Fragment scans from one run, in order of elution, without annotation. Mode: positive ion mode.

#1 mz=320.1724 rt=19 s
strong (>30%): 127.0665 160.9588 174.0920 232.9489
medium (5-30%): 109.8578 114.9520 118.0067 125.1256 176.8528 178.1035 183.9093 190.9371 202.9082 205.0503 225.8934 245.0019

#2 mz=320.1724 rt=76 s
strong (>30%): 105.0318 220.9205
medium (5-30%): 105.0917 112.0609 137.0627 140.9584 155.0108 167.1540 294.8816
weak (<5%): 136.8569 171.0694

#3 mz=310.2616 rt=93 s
strong (>30%): 110.0705 116.9715 122.0621 129.1040 129.1364 139.0881 202.9051
medium (5-30%): 100.9437 100.9822 108.8751 108.9697 112.0777 112.1210 122.1119 132.0456 138.9615 141.1139 149.9115 151.0850 151.9100 153.0826 178.1197 186.2116 188.9265 188.9687 202.7859 278.8732 294.1154

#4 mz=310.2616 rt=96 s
strong (>30%): 112.1119 116.0623 122.0592 139.0837 140.9106 168.1513 180.8669 230.0837
medium (5-30%): 107.0045 110.0878 112.9005 124.0827 125.0781 131.0009 131.9597 132.9615 140.0896 140.9658 150.9112 158.0168 158.0879 165.0034 172.8629 184.8911 202.9093 218.8996 230.1764 241.9132

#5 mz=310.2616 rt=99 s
strong (>30%): 110.0683 110.0906 112.0713 122.0574 139.0899 143.9733 162.0934 204.9298 266.7884
medium (5-30%): 102.9497 103.1079 107.0866 110.1342 112.1115 113.0669 113.1097 114.9831 120.0869 129.0979 134.8929 138.9163 140.0895 142.0839 161.0291 231.0379 231.0821 248.1745 266.8337

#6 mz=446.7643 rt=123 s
strong (>30%): 212.8537
medium (5-30%): 174.8970 214.8495
weak (<5%): 252.8024

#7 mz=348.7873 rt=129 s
strong (>30%): 212.8604 214.8439
medium (5-30%): 102.0695 177.2258 183.2376 205.1568 212.9325 213.8487 229.0867 232.8713 256.2938 261.0438 307.0767 331.2332

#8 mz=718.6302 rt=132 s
strong (>30%): 212.8538 330.7755
medium (5-30%): 174.8958 214.8526 332.7758 368.7286 448.7023
weak (<5%): 348.7887 450.6989

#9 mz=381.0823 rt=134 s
strong (>30%): 110.0673 114.1136 125.0483 129.8298 173.8887 178.1114 203.2261 222.0542 248.1654 260.1678 280.8192 282.1161 283.8685 289.7133 309.3178 349.1337 357.7540

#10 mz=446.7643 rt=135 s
strong (>30%): 212.8526
medium (5-30%): 174.8961 214.8521

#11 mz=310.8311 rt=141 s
strong (>30%): 112.1120
medium (5-30%): 111.9306 118.9227 136.9310 138.8898 153.0730 157.8506 190.9558 202.1752 208.0122 212.8457 233.1334 245.2330 248.2415 262.1002 270.7162 273.2540 285.1632 302.1013 302.2506

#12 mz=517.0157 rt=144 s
strong (>30%): 174.8949
medium (5-30%): 176.8863 212.8542 226.1580 250.8121 269.1514
weak (<5%): 174.9564

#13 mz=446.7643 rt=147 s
strong (>30%): 212.8500
medium (5-30%): 141.1112 174.0435 174.9023 209.0256 213.7481 214.8508 232.8571 293.8163
weak (<5%): 364.2404

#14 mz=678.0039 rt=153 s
strong (>30%): 134.9852 136.0629 212.8505 312.0489 330.0603 330.7730 330.9425 350.0001
medium (5-30%): 129.1379 137.0574 174.0120 174.8868 211.0558 216.9114 228.9026 237.1267 250.1000 278.8633 292.8347 294.9224 312.9284 331.0648 331.9380 348.7698 368.0179 410.9102 447.9792 465.9843

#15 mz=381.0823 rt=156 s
strong (>30%): 110.0736 120.0816 212.9069 220.9189 366.7607
medium (5-30%): 110.1235 112.1105 113.1136 114.1043 136.9315 140.9542 153.0648 162.9721 166.0951 181.9834 183.1156 194.9737 214.8611 215.8634 225.7458 232.1331 232.8788 245.8783 248.9224 278.2154 300.1871 302.1226 337.0758

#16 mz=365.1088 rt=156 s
strong (>30%): 136.0609 136.9259 216.8646 220.9189
medium (5-30%): 108.0411 130.0634 141.1017 141.1816 143.0830 143.1087 152.9054 162.1015 165.1091 170.0635 182.2219 197.1495 201.9215 202.9038 207.7559 210.9066 212.8448 220.9757 274.9413
weak (<5%): 218.9447 242.9900 243.9368 299.8345 349.6684

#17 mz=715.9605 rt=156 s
strong (>30%): 156.8828 174.8996 250.0904 254.8615 368.8954
medium (5-30%): 112.0890 113.0677 120.0815 158.8786 214.0765 226.1136 236.8496 252.9102 256.8526 270.9171 271.9136 278.1464 288.9293 289.9425 349.9987 350.8841 370.8896 387.9609 390.9543 405.9600 406.9784 423.9738 485.9478

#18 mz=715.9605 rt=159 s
strong (>30%): 156.8872 174.8940 236.8537 252.9047 270.9180 276.8318 288.9251 320.8753 368.8961
medium (5-30%): 120.0741 143.1184 155.1208 212.8500 238.8496 254.8558 274.8031 290.1255 290.9127 332.8700 338.8608 348.8678 349.9959 350.8888 405.9698 407.9962 487.9312 503.9509 549.2633

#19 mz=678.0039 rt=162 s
strong (>30%): 136.0596 312.0505 330.0594 330.9366 350.0045 410.9136 447.9887
medium (5-30%): 119.0310 134.9805 137.0621 174.0158 176.9847 214.0684 214.9481 215.9492 216.9081 228.9019 233.9612 250.0963 250.9718 312.9317 313.0458 333.2989 359.0385 392.9081 448.9952 464.6544 467.9959

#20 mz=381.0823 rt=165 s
strong (>30%): 110.0718 112.1145 202.9113 220.9192
medium (5-30%): 108.0413 110.1151 113.1178 128.1067 182.9640 184.8843 186.9070 200.9185 225.8749 240.8915 246.8248 252.1863 264.9359 341.1654
weak (<5%): 272.1382 334.8845 350.2038

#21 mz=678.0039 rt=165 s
strong (>30%): 134.9849 216.9111 312.0495 330.0668 330.9371 350.0072
medium (5-30%): 101.0765 136.0594 174.0222 174.8809 212.8530 214.9513 232.0754 233.9715 250.1077 250.9615 258.9262 312.9272 313.0407 330.7781 350.9987 368.0123 386.7110 410.9013 447.9859 448.9875 465.9900 520.7972

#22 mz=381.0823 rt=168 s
strong (>30%): 120.0432 129.1382 191.1454 200.9206 202.9085 276.9260
medium (5-30%): 105.9326 110.0681 112.1204 129.0654 141.0999 160.0802 160.1100 175.1001 182.9627 190.9400 201.9227 212.8449 221.8750 222.9298 237.0757 237.1008 262.9321 264.8615 269.7470 270.0894 296.3210 307.8879

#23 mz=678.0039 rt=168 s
strong (>30%): 216.9063 312.0535 312.9280 330.0602 330.9413 447.9866
medium (5-30%): 134.9873 136.0561 136.9402 174.0108 200.0984 201.1230 205.0823 212.8503 228.9004 232.9565 250.0826 282.9164 284.1292 294.9308 331.0584 332.9471 350.0103 351.0063 368.0189 410.9063 467.0068 636.6523

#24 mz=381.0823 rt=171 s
strong (>30%): 109.0369 112.1128 220.9191 232.8666 282.8424
medium (5-30%): 134.0540 136.0659 146.8715 152.0593 155.8645 161.9137 178.0507 197.8549 202.9078 202.9418 240.8621 245.8853 255.2729 265.8234 268.8918 284.8982 289.1156 300.8772 300.9980 317.3536 365.8366
weak (<5%): 209.0163 242.1274

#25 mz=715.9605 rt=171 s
strong (>30%): 174.8941 176.8903 212.8521 216.8971 250.0907 252.9072 270.9190 350.8906 368.8938 370.8905
medium (5-30%): 120.0651 156.8875 215.0999 228.9037 254.8637 256.8557 288.9215 294.8345 351.8870 368.0088 369.8977 405.9767 423.9748 457.7589 468.0954 493.8020 504.9658 561.2798

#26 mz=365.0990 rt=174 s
strong (>30%): 136.0697 141.0069 167.9712 202.9062
medium (5-30%): 103.0042 108.0050 127.0872 130.9077 134.8996 136.9293 141.0479 152.8985 184.0618 200.9244 202.9712 207.9066 210.9132 214.8626 215.8577 218.8370 220.9351 232.8810 245.8714 263.0905 274.8311 284.8861 290.6953 321.2630

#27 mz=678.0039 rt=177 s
strong (>30%): 216.9064 312.0515 330.9422 410.9193
medium (5-30%): 110.0700 115.0867 129.0965 134.9790 174.0123 214.9641 228.8999 232.0773 232.9495 312.9289 330.0620 330.8819 402.8094 421.1658 447.9796 448.8840 465.9979 466.9556 470.6615 484.7786 582.7435 606.3692 653.3491 664.3459

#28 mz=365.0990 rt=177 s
strong (>30%): 108.0419 108.0875 120.0854 136.0574 144.0371 180.8974 184.8992 220.9115 232.8723 352.7882
medium (5-30%): 117.0703 117.1117 120.1484 132.8749 134.8918 158.0540 162.0494 166.9755 187.0574 202.9101 203.9512 212.8628 214.8613 225.1286 234.1035 246.2592 307.0968 332.8874

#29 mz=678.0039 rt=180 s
strong (>30%): 134.9879 136.9841 216.9149 232.0817 282.9137 312.0490 312.9324 330.0639 330.9405 410.9058 447.9813
medium (5-30%): 112.0805 136.0660 145.0619 174.8890 176.9864 182.1570 228.9154 296.8795 313.0427 331.9366 332.9442 350.0040 412.9114 434.2287 448.9796 449.9727 562.9979

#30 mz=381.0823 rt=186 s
strong (>30%): 100.0393 112.1128 119.0352 120.0757 136.0613 140.9529 162.9121 200.9145 202.9117 204.9091 220.9203 300.8812
medium (5-30%): 109.0500 110.0790 112.9044 120.9495 129.1328 137.0636 140.9912 191.1442 203.0958 204.0735 243.8853 251.7410 263.0670 284.8941 294.1681 300.9406

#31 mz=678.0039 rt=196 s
strong (>30%): 134.9813 212.0626 216.9054 232.0816 312.0448 330.0588 330.9408 331.0652 350.0064 368.0102 369.0052 447.9715
medium (5-30%): 212.8533 249.1290 282.9036 298.9036 312.9278 324.8878 325.0627 332.9454 348.9610 351.9973 370.0032 410.9079 449.2335 468.0051 561.8434 621.3138

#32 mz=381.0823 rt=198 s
strong (>30%): 101.0690 111.0535 202.9124 220.9176 322.8493
medium (5-30%): 120.0810 129.1435 133.0614 136.0614 153.0720 165.9053 184.9009 194.9816 213.2134 215.0725 215.8789 221.0659 221.1400 227.8737 243.8564 248.9066 262.8836 264.8690 322.9674 325.8246 352.8011 354.7877 357.3318

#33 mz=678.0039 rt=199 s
strong (>30%): 176.9879 214.9489 216.9018 312.0505 330.0515 330.9457
medium (5-30%): 102.0516 134.9834 136.0599 136.9801 174.0174 186.0865 232.0879 243.1311 250.9726 312.9322 313.9329 331.9400 333.9449 349.9906 368.0214 402.8421 410.9137 433.7746 464.7622 465.9966 532.2507 544.6267

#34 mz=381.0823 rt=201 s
strong (>30%): 202.9084 238.9511
medium (5-30%): 108.0417 112.1143 112.1509 113.0674 120.0829 129.1422 140.9564 182.9099 194.9556 220.9104 220.9458 264.8686 286.9225 302.8487
weak (<5%): 111.0662 214.8791 224.2432

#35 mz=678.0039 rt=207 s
strong (>30%): 136.0634 312.0509 330.0555 330.9420 331.0650 350.0069 410.8966 447.9861
medium (5-30%): 134.9939 138.9376 141.1027 176.9922 191.0854 210.1416 212.0950 214.9519 228.9035 232.0159 312.9174 350.0579 351.0120 366.8991 448.9742 481.7256 513.3097 544.6391 547.9966 664.2953

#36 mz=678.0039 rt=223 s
strong (>30%): 127.0874 136.0639 202.0701 312.9310 330.0724 330.9309 412.8989 447.9896 560.6909
medium (5-30%): 105.0416 125.0746 129.0947 137.0574 176.9937 201.0838 214.9439 232.0896 331.0753 332.9460 349.9601 356.2180 363.2051 368.0150 370.0065 429.9694 450.9908 480.7582 545.9821

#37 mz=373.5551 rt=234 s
strong (>30%): 136.0635
medium (5-30%): 108.0462 118.0642 119.0353 148.9398 165.0728 176.0647 198.8972 200.9218 202.0434 220.9221 232.0836 245.8784 250.8772 280.8808 292.8411 302.0454 312.0461
weak (<5%): 122.0556 176.9844 187.0641 192.8688 216.1225 240.0860

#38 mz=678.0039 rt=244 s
strong (>30%): 129.0969 135.0762 216.9042 312.9228 330.0670 330.9330 348.9434 349.9940 447.9702 471.9689 483.1644 534.2363
medium (5-30%): 119.0287 136.0699 172.0307 239.8236 270.9046 331.1655 350.9023 413.0897 447.8165 471.4783 526.7270 534.3196 569.9579 587.6592 651.3452 661.8036

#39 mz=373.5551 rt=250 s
strong (>30%): 136.0637
medium (5-30%): 108.0445 110.0713 122.9833 130.0639 136.9268 140.9851 150.0548 222.0886 262.8710 264.1273 302.0427
weak (<5%): 146.0518 164.8696 216.8912 219.0921 280.8887

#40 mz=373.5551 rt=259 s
strong (>30%): 136.0622 137.0677
medium (5-30%): 108.0448 119.0335 121.0505 124.0622 136.9371 148.0381 148.0741 155.8995 160.9325 204.0750 211.8597 232.8672 262.8715
weak (<5%): 152.9085 158.0553 322.2613

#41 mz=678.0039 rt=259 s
strong (>30%): 110.0735 120.0789 134.9812 136.0676 216.8892 232.0774 237.1344 250.2650 312.2574 315.9856 330.9472 332.9509 374.1611 410.9172 424.8185 565.8654
medium (5-30%): 120.1323 232.9586 312.0454 316.0390 368.8811 389.8978 450.1587 465.9765 481.7370 518.0754 532.7707 555.8090

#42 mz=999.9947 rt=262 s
strong (>30%): 166.9985 554.8011
medium (5-30%): 112.8652 163.8251 167.0694 323.7383 412.6942 463.4751 467.4024 555.1319 619.9053 648.9984 665.5552 689.9188 701.8672 729.0098 752.8101 760.7571 761.0403 780.8283 821.9950 881.5701 931.4705 953.5712 957.6251 980.9342

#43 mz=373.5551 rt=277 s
strong (>30%): 108.0449 119.0383 136.0622
medium (5-30%): 108.1456 120.0789 121.0687 123.0531 129.1075 137.0621 138.1247 140.0624 175.0856 176.0691 177.0018 220.9229 262.8728 280.8949 284.0228 320.0467 356.7997
weak (<5%): 216.9002

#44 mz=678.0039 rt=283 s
strong (>30%): 110.0968 216.9030 270.1760 313.0448 314.1537 330.0632 331.9369 378.9016 451.9991
medium (5-30%): 138.0583 152.0633 217.2108 282.9194 289.8716 294.9182 299.8089 312.9309 331.9979 332.9455 335.3246 350.0124 396.8916 470.4645 522.6853 525.1996 569.2885 582.1850 611.3854

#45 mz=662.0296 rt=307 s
strong (>30%): 135.0456 136.0598 198.9817 296.9625 312.0535 314.9724 372.0207 376.9301 432.0190 451.9897 549.0189
medium (5-30%): 115.0903 118.0199 122.9663 137.0315 165.0561 176.9963 200.9201 201.1082 263.1946 266.9491 286.2971 330.0605 331.0573 378.8903 465.7427 488.7970 570.6594

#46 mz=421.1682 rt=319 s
strong (>30%): 136.0574 203.0597 269.1012
medium (5-30%): 102.0591 123.0384 130.0346 136.9525 170.0696 186.0939 190.8244 194.1069 198.9936 202.0734 220.9179 226.0473 232.9550 240.0627 240.0999 241.0728 253.9747 264.8709 270.0925 280.8937 282.8658 286.7791 301.7960 303.7961 318.8104

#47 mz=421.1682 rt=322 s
strong (>30%): 112.0872 115.0816 137.0617 200.0718 213.0973 240.0656 267.8313 269.1020 270.0985
medium (5-30%): 110.1034 119.0689 120.0812 130.0653 131.1251 136.0635 184.0508 186.1333 201.0729 207.0970 222.0867 226.0961 231.8592 242.1180 258.8766 287.8059 300.8983 316.1306 355.8126

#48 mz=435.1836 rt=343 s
strong (>30%): 241.0992 253.0763 269.1024 297.1367 332.0823
medium (5-30%): 120.0787 137.0620 152.0835 166.9749 187.0445 212.0605 214.8581 220.9126 240.0671 240.0976 264.0997 268.0936 270.1222 285.1056 287.8522 298.1140 318.0889 340.8490 346.0931 347.1274 350.0821 404.1580 420.4550

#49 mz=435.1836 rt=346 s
strong (>30%): 241.1049 269.1008
medium (5-30%): 107.0507 120.0792 132.0736 132.0958 157.0956 172.0670 195.0365 213.1124 240.0711 241.0311 243.0848 265.1714 268.9646 270.7957 271.1367 279.1245 285.1066 285.7753 286.1009 289.0397 297.1379 312.1559 317.0797 319.0668 346.1102 378.1996

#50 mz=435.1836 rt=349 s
strong (>30%): 152.0834 225.0783 240.0570 245.1184 269.1026 270.1104
medium (5-30%): 129.1014 139.0472 151.1676 200.9171 200.9516 216.8433 240.1019 241.0680 241.1375 258.8696 264.1038 269.2098 286.7256 286.7980 288.8139 301.0743 324.8400 347.1247 354.8005 367.4002
weak (<5%): 324.1591 356.4106

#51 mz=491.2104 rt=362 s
strong (>30%): 100.1002 410.8141
medium (5-30%): 110.0796 113.0712 133.0633 136.0701 169.1308 208.0999 214.8494 223.8233 235.1445 280.0960 281.1016 285.1333 309.8306 313.0450 356.8015 430.7035 473.1932
weak (<5%): 329.1892

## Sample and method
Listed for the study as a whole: mouse, rat, dog, Homo sapiens
Mass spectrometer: 6530 QTOF
Sample: time: 4 hours; material: liver microsomes
Study: sildenafil 5 species in vitro 4 hours data.
Tags: sildeanfil, meatoblism, 5 speicis
